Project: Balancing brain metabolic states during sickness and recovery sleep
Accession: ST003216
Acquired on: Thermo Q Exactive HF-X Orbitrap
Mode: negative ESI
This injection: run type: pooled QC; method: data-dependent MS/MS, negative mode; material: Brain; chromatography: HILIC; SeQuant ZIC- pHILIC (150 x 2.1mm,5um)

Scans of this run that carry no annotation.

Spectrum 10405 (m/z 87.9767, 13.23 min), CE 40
LARGE (above 50% of base peak): 78.9590 / 80.9632
SMALL (below 15%): 79.9634

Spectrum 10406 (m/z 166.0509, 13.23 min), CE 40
LARGE (above 50% of base peak): 79.9573 / 166.0539
MEDIUM (15-50%): 68.9957
SMALL (below 15%): 78.9589 / 80.9652 / 121.0297 / 122.0326 / 136.0527 / 138.0199 / 150.0092 / 156.9460

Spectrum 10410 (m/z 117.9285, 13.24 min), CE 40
LARGE (above 50% of base peak): 117.9286
MEDIUM (15-50%): 100.9258
SMALL (below 15%): 94.0227

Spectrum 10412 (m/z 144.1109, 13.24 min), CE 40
LARGE (above 50% of base peak): 144.1110
MEDIUM (15-50%): 99.9256
SMALL (below 15%): 70.3908 / 75.8578 / 101.0607

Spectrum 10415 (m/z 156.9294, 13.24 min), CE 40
LARGE (above 50% of base peak): 78.9589

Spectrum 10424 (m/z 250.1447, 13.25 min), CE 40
LARGE (above 50% of base peak): 250.1449
SMALL (below 15%): 78.9589 / 155.0771 / 178.0506 / 179.0582 / 179.0756 / 181.9815 / 216.8508 / 218.1182 / 231.8745 / 244.8559

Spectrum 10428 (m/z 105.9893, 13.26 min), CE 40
LARGE (above 50% of base peak): 59.9963
MEDIUM (15-50%): 78.9589 / 105.9894
SMALL (below 15%): 61.9475 / 80.0623

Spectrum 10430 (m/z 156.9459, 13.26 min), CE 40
LARGE (above 50% of base peak): 78.9590 / 156.9460

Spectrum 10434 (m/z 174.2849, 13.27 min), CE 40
LARGE (above 50% of base peak): 156.9458
MEDIUM (15-50%): 78.9589

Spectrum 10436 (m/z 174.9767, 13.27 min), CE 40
LARGE (above 50% of base peak): 156.9459
MEDIUM (15-50%): 78.9589

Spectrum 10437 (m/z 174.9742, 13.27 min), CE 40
LARGE (above 50% of base peak): 156.9459
MEDIUM (15-50%): 78.9589

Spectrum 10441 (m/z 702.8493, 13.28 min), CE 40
LARGE (above 50% of base peak): 156.9460 / 174.9565
MEDIUM (15-50%): 350.9205
SMALL (below 15%): 78.9589

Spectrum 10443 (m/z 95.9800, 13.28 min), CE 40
LARGE (above 50% of base peak): 77.9695 / 78.9589
MEDIUM (15-50%): 95.9801
SMALL (below 15%): 76.9700

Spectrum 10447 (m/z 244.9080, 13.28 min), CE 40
LARGE (above 50% of base peak): 244.9082
SMALL (below 15%): 63.8608 / 67.8157 / 75.3763 / 96.5427 / 111.2870 / 113.1860 / 131.5561 / 144.5484 / 174.9700

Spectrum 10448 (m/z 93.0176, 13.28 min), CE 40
LARGE (above 50% of base peak): 74.9907 / 76.9876
MEDIUM (15-50%): 65.0396 / 73.0114

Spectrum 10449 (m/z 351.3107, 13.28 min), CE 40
LARGE (above 50% of base peak): 156.9459 / 174.9565
MEDIUM (15-50%): 78.9589

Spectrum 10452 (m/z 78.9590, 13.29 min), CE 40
LARGE (above 50% of base peak): 78.9590
SMALL (below 15%): 78.9187

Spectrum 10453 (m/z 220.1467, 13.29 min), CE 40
LARGE (above 50% of base peak): 220.1466
MEDIUM (15-50%): 205.1233
SMALL (below 15%): 51.0071 / 55.0440 / 55.0470 / 78.9588 / 148.0528 / 177.8592 / 200.1677

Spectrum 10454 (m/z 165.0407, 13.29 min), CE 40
LARGE (above 50% of base peak): 149.0094
MEDIUM (15-50%): 121.0294 / 165.0403
SMALL (below 15%): 74.9906 / 78.9586 / 79.9571 / 91.0219 / 93.0006 / 93.0342 / 137.0597 / 147.8924 / 150.0319 / 156.9457

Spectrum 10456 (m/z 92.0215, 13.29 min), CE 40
LARGE (above 50% of base peak): 75.9901
MEDIUM (15-50%): 74.9907 / 75.9942 / 92.0207
SMALL (below 15%): 59.9670 / 60.9666

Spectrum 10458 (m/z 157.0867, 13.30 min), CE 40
LARGE (above 50% of base peak): 78.9589

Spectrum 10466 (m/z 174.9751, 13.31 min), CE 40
LARGE (above 50% of base peak): 156.9460
MEDIUM (15-50%): 78.9589

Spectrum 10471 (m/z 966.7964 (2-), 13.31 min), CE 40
LARGE (above 50% of base peak): 174.9566
MEDIUM (15-50%): 156.9460 / 350.9205 / 526.8848
SMALL (below 15%): 702.8505

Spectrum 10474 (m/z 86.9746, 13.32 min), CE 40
LARGE (above 50% of base peak): 78.9590

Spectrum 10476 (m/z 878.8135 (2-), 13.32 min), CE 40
LARGE (above 50% of base peak): 174.9566 / 350.9205
MEDIUM (15-50%): 156.9460 / 526.8844

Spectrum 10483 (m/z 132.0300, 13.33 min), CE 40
LARGE (above 50% of base peak): 88.0402
MEDIUM (15-50%): 115.0038 / 132.0303
SMALL (below 15%): 71.0137

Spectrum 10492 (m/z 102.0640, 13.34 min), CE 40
LARGE (above 50% of base peak): 102.0639
MEDIUM (15-50%): 73.0293
SMALL (below 15%): 95.0427

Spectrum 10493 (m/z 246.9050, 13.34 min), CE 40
LARGE (above 50% of base peak): 246.9058
SMALL (below 15%): 60.0040 / 78.9589 / 92.0634 / 228.8764 / 238.2603

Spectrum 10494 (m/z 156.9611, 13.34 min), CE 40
LARGE (above 50% of base peak): 78.9589

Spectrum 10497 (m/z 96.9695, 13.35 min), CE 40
LARGE (above 50% of base peak): 78.9590
MEDIUM (15-50%): 96.9693

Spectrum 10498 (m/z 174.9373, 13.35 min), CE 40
LARGE (above 50% of base peak): 156.9460
MEDIUM (15-50%): 78.9590

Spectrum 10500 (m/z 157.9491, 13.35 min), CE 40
LARGE (above 50% of base peak): 78.9590 / 157.9496
SMALL (below 15%): 79.9632 / 80.9632

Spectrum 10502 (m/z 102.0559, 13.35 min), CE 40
LARGE (above 50% of base peak): 102.0557
MEDIUM (15-50%): 73.0293
SMALL (below 15%): 50.7233

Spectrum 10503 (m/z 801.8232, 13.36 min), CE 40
LARGE (above 50% of base peak): 156.9460 / 174.9564
MEDIUM (15-50%): 350.9210
SMALL (below 15%): 430.8936 / 748.7767

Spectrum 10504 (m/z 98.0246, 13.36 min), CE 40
LARGE (above 50% of base peak): 98.0247
SMALL (below 15%): 52.4563 / 70.0297 / 70.7969

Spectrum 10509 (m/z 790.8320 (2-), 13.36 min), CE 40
LARGE (above 50% of base peak): 174.9565
MEDIUM (15-50%): 156.9458 / 350.9205 / 526.8843
SMALL (below 15%): 304.2605 / 614.7698

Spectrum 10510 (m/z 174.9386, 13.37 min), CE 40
LARGE (above 50% of base peak): 156.9460
MEDIUM (15-50%): 78.9590

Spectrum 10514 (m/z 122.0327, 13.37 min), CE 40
LARGE (above 50% of base peak): 94.0298 / 122.0334
MEDIUM (15-50%): 66.0349 / 94.0378
SMALL (below 15%): 95.0955

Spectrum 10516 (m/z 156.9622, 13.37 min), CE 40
LARGE (above 50% of base peak): 78.9590

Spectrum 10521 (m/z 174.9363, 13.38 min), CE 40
LARGE (above 50% of base peak): 156.9459
MEDIUM (15-50%): 78.9589

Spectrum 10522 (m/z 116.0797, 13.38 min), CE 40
LARGE (above 50% of base peak): 99.9257
MEDIUM (15-50%): 116.0797
SMALL (below 15%): 73.0293 / 88.0766

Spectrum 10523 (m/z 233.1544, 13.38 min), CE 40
LARGE (above 50% of base peak): 233.1547
SMALL (below 15%): 78.9589

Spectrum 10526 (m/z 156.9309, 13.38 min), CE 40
LARGE (above 50% of base peak): 78.9590

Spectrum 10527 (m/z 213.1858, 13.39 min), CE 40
LARGE (above 50% of base peak): 78.9590 / 213.1861

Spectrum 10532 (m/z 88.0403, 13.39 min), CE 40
LARGE (above 50% of base peak): 78.9590 / 80.9633 / 88.0405

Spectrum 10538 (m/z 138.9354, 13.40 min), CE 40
LARGE (above 50% of base peak): 109.0249 / 138.9356
MEDIUM (15-50%): 62.9640 / 78.9588
SMALL (below 15%): 110.9407

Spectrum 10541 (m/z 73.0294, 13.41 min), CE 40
LARGE (above 50% of base peak): 73.0294
SMALL (below 15%): 72.9930

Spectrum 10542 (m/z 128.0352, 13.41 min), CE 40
LARGE (above 50% of base peak): 128.0352
SMALL (below 15%): 62.4326 / 82.0298 / 83.1536

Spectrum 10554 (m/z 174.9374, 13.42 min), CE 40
LARGE (above 50% of base peak): 156.9460
MEDIUM (15-50%): 78.9590

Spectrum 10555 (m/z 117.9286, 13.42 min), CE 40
LARGE (above 50% of base peak): 117.9286
MEDIUM (15-50%): 100.9259
SMALL (below 15%): 72.0090 / 74.0327

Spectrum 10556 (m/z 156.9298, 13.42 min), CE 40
LARGE (above 50% of base peak): 78.9590
